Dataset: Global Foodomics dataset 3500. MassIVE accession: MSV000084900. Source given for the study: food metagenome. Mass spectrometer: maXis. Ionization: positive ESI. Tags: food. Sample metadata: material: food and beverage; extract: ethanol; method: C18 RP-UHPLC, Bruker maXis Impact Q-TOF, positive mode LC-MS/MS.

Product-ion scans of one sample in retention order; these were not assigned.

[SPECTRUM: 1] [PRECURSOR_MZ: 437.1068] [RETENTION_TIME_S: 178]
            m/z (Th)    RelativeIntensity
            108.0435                   14
            124.0867                   31
            156.0100                   25
            186.0325                   15
            204.0406                   25
            213.1123                    8
            279.0909                   63
            280.0922                   13
            281.0891                    6
            298.0628                   12
            307.0716                    6
            317.0365                    7
            335.0492                   41
            353.0599                   42
            354.0541                    6
            355.0403                    6
            371.0695                  100
            372.0713                   10
            373.0700                   14
            389.0822                    6
$$$$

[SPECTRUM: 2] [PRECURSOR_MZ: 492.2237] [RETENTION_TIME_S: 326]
            m/z (Th)    RelativeIntensity
            105.0730                    3
            118.0391                    6
            119.0483                    3
            124.0506                    3
            133.0638                   14
            135.0800                    3
            136.0605                   97
            137.0621                    4
            150.0666                    6
            151.0735                    3
            161.0585                    5
            163.0770                    7
            164.0812                    5
            165.0902                   22
            166.0937                    2
            175.0746                    3
            193.0850                  100
            194.0884                   18
$$$$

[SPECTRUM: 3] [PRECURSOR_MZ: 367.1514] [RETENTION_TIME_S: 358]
            m/z (Th)    RelativeIntensity
            107.0490                    3
            131.0486                    3
            132.0556                    3
            143.0822                    5
            162.0657                    7
            163.0748                    6
            164.0759                    3
            171.0393                    3
            171.0788                    4
            172.0847                    2
            186.0651                   20
            187.0663                    3
            188.0839                    5
            189.0914                    4
            191.1070                    7
            203.1047                   17
            204.1157                    7
            206.0207                    3
            207.0277                    2
            224.0343                    3
            242.0461                    6
            367.1514                  100
$$$$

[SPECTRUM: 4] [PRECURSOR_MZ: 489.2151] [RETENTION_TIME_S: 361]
            m/z (Th)    RelativeIntensity
            121.0645                    6
            134.0338                    9
            149.0590                   46
            150.0641                    7
            151.0734                   10
            162.0688                    3
            163.0718                    5
            165.0883                    4
            177.0547                   30
            178.0614                    4
            178.0991                    7
            181.0844                   42
            182.0868                    5
            191.0703                   21
            209.0790                  100
            210.0823                   11
            241.1163                    5
            251.0902                   25
            252.0917                    3
            325.1440                    3
$$$$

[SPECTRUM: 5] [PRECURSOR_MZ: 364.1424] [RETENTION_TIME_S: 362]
            m/z (Th)    RelativeIntensity
            107.0492                   48
            131.0449                   23
            135.0762                   16
            149.0601                   14
            162.0638                   19
            163.0744                  100
            164.0813                   71
            165.0858                   11
            186.0643                   79
            187.0714                   16
            206.0271                   12
            224.0324                   16
            242.0464                   36
$$$$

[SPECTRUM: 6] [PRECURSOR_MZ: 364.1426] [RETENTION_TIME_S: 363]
            m/z (Th)    RelativeIntensity
             91.0527                    4
            103.0550                    9
            105.0687                    5
            107.0486                   57
            108.0531                    4
            115.0506                    4
            121.0660                    4
            133.0632                    5
            135.0790                   13
            143.0884                    6
            145.0739                    4
            147.0795                    4
            161.0953                    5
            162.0674                   24
            163.0746                   88
            164.0816                   25
            171.0404                   12
            172.0869                    5
            176.0804                    7
            186.0643                  100
            187.0731                    8
            188.0824                    7
            189.0862                    4
            191.1061                    8
            203.1052                   18
            204.1120                    9
            206.0242                   13
            211.0248                    4
            220.0347                    5
            223.0290                    4
            224.0358                   26
            238.0183                    5
            238.0483                    6
            242.0458                   24
            258.0405                    8
$$$$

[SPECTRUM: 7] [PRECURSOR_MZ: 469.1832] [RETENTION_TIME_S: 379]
            m/z (Th)    RelativeIntensity
            161.0652                    2
            176.0444                    3
            184.0717                    3
            193.0843                    5
            194.0877                    2
            201.0513                   12
            215.0689                    2
            216.0746                  100
            217.0796                   18
            218.0859                    3
            234.0843                    4
            469.1832                   41
$$$$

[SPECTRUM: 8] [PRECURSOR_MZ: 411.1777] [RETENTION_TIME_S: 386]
            m/z (Th)    RelativeIntensity
            146.0330                    3
            162.0681                    2
            163.0729                    2
            165.0909                    3
            171.0393                    5
            173.0559                    4
            181.0840                    6
            186.0641                   21
            187.0694                    3
            193.0848                    8
            194.0872                    2
            195.1019                    2
            203.1055                    2
            204.0737                    2
            205.0452                    6
            206.0257                    2
            208.1078                    5
            216.0730                    5
            217.0809                    4
            224.0340                    4
            233.0738                    3
            242.0452                    5
            328.1299                    3
            336.1304                    3
            337.1082                    2
            337.1405                    2
            351.1619                    3
            352.1319                    3
            366.1456                    2
            367.1525                   13
            368.1583                    4
            369.1322                    2
            382.1741                    8
            383.1504                    7
            398.1718                    4
            411.1768                  100
$$$$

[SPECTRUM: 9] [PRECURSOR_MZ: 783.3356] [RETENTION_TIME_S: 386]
            m/z (Th)    RelativeIntensity
            193.0881                    3
            216.0743                    8
            397.1619                   60
            398.1660                   10
            399.1712                    3
            411.1766                  100
            412.1797                   24
            413.1875                    3
$$$$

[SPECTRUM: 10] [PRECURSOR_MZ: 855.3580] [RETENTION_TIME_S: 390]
            m/z (Th)    RelativeIntensity
            186.0644                   39
            187.0679                    5
            193.0851                   59
            194.0886                    9
            216.0750                  100
            217.0781                   12
            234.0852                    2
            379.1516                   56
            380.1550                   13
            439.1728                   59
            440.1765                   15
            441.1794                    2
$$$$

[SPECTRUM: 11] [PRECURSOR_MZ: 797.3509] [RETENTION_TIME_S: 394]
            m/z (Th)    RelativeIntensity
            186.0651                   33
            187.0681                    7
            193.0845                   67
            194.0879                    9
            203.0681                    6
            215.0619                    2
            216.0749                  100
            217.0788                   13
            234.0840                    5
            379.1512                   49
            380.1556                   14
            381.1639                    4
            397.1624                    4
            411.1794                    6
            439.1728                   50
            440.1773                   15
$$$$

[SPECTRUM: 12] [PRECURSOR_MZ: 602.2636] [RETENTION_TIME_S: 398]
            m/z (Th)    RelativeIntensity
            133.0640                    4
            146.0707                    3
            163.0751                    9
            165.0907                    6
            177.0896                   22
            178.0974                   25
            193.0850                  100
            194.0893                   12
            195.1006                    6
            231.0777                    3
            254.0451                   10
            269.0682                    3
            272.0564                   19
            273.0606                    3
            283.0461                   10
            301.0598                    4
            302.1181                    6
            311.0791                    3
            311.1209                   10
            390.1582                    8
            390.6618                    4
            399.1646                   19
            399.6654                    8
            408.1703                    9
            408.6716                    4
            412.1181                   14
            413.1215                    3
            427.1432                    9
            429.1224                    6
            430.1288                   33
            431.1324                    7
            444.1455                    8
            445.1524                   35
            446.1579                    8
            463.1652                    6
            588.2046                    3
$$$$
